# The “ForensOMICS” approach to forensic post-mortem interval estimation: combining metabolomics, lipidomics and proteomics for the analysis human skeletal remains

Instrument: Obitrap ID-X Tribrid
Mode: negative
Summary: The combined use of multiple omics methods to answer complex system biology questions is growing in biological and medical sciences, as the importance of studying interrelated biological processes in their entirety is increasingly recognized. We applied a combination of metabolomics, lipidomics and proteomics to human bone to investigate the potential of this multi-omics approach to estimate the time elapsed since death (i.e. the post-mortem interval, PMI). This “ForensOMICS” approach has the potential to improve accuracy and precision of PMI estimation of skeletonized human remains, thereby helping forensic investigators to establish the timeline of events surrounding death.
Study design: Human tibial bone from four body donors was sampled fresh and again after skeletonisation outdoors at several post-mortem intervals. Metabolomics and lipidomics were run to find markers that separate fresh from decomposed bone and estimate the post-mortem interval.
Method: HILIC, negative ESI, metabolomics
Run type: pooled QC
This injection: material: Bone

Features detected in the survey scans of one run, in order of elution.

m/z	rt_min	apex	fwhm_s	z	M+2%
712.836	8.61	4.7e4	28	-	-
745.588	8.62	1.7e5	13	1	-
839.622	8.62	1.5e5	10	-	-
1006.723	8.62	1.5e5	20	-	-
852.654	8.62	1.0e5	7	-	-
914.695	8.62	1.0e5	20	-	-
686.426	8.62	1.0e5	81	-	-
644.849	8.62	8.4e4	27	-	-
978.689	8.62	7.3e4	22	-	-
875.683	8.63	2.5e5	6	1	-
962.696	8.63	2.3e5	23	-	-
1031.735	8.63	1.2e5	43	-	-
953.682	8.63	9.9e4	23	-	-
855.610	8.63	6.2e4	9	1	-
760.576	8.63	5.2e4	16	-	-
826.639	8.64	1.1e5	5	1	-
741.565	8.64	1.0e5	10	-	-
733.438	8.64	7.2e4	41	-	-
1030.723	8.64	6.5e4	48	-	-
686.591	8.64	5.9e4	5	1	-
767.577	8.64	5.1e4	20	1	-
882.630	8.65	5.8e4	13	-	-
1050.748	8.65	5.3e4	25	-	-
645.617	8.65	5.2e4	5	-	-
973.613	8.65	4.8e4	5	1	-
1178.775	8.66	2.4e5	5	1	20
911.644	8.66	2.1e5	4	1	-
957.711	8.66	1.4e5	12	1	40
652.544	8.66	1.0e5	8	-	-
1048.734	8.66	7.0e4	24	-	-
915.688	8.66	6.0e4	7	1	-
849.668	8.66	5.6e4	4	-	-
759.613	8.66	5.1e4	13	-	-
626.526	8.67	2.5e5	6	-	-
751.607	8.67	1.2e5	6	1	-
1003.705	8.67	1.2e5	28	-	-
1035.728	8.67	1.1e5	19	1	-
853.639	8.67	5.5e4	9	-	-
654.546	8.67	5.3e4	6	-	-
803.637	8.70	1.9e5	5	1	-
653.546	8.70	1.6e5	6	-	-
829.690	8.70	1.4e5	9	1	16
980.704	8.70	1.1e5	31	-	-
771.612	8.70	4.7e4	8	-	-
632.488	8.71	1.8e5	5	1	-
885.629	8.71	1.7e5	4	1	-
356.279	8.71	1.3e5	5	1	-
679.561	8.71	7.3e4	9	1	-
737.592	8.71	6.9e4	5	1	-
908.646	8.71	5.7e4	21	-	-
953.614	8.71	5.1e4	4	-	-
1152.759	8.72	2.3e5	5	1	23
893.666	8.72	1.5e5	21	-	-
452.921	8.73	1.1e5	30	-	-
834.645	8.73	7.4e4	7	-	-
869.671	8.73	7.2e4	9	-	-
678.558	8.74	8.1e4	9	-	-
764.611	8.75	7.8e4	5	-	-
770.568	8.75	4.7e4	4	-	-
706.574	8.76	1.5e5	5	1	40
670.597	8.76	7.7e4	5	1	-
813.599	8.76	5.7e4	8	1	-
699.612	8.77	1.2e5	4	1	-
739.622	8.77	9.7e4	6	1	-
784.586	8.77	8.3e4	5	-	-
919.687	8.78	2.5e5	16	1	-
591.534	8.78	1.8e5	5	1	-
792.609	8.78	1.3e5	5	1	-
911.643	8.78	1.0e5	5	-	-
1016.744	8.78	7.9e4	17	-	-
857.714	8.78	4.9e4	9	-	-
953.750	8.79	7.5e4	19	-	-
954.687	8.79	6.0e4	17	-	-
565.518	8.81	1.2e5	5	1	-
1061.743	8.81	8.2e4	17	-	-
837.609	8.81	1.7e5	7	1	-
514.891	8.81	1.6e5	29	-	-
576.861	8.81	1.4e5	28	-	-
1043.734	8.81	1.4e5	9	1	28
1017.760	8.81	1.0e5	5	-	-
725.605	8.81	8.3e4	5	1	-
1049.744	8.81	8.1e4	23	-	-
695.580	8.81	7.2e4	4	-	-
614.526	8.81	6.2e4	5	-	-
1057.712	8.81	5.2e4	11	1	-
846.621	8.81	4.7e4	3	1	-
624.555	8.82	2.0e5	4	1	-
698.584	8.82	1.2e5	6	-	-
791.637	8.83	2.6e5	5	1	17
935.752	8.83	1.3e5	6	1	-
925.695	8.83	6.9e4	8	1	-
560.884	8.83	5.7e4	17	-	-
629.545	8.84	1.3e5	5	1	-
979.759	8.84	7.7e4	11	-	-
726.532	8.84	7.0e4	4	1	-
953.724	8.84	6.8e4	17	1	-
424.909	8.85	8.5e4	31	-	-
436.875	8.85	6.0e4	13	-	-
728.557	8.85	5.7e4	5	-	-
1041.717	8.85	5.4e4	14	1	-
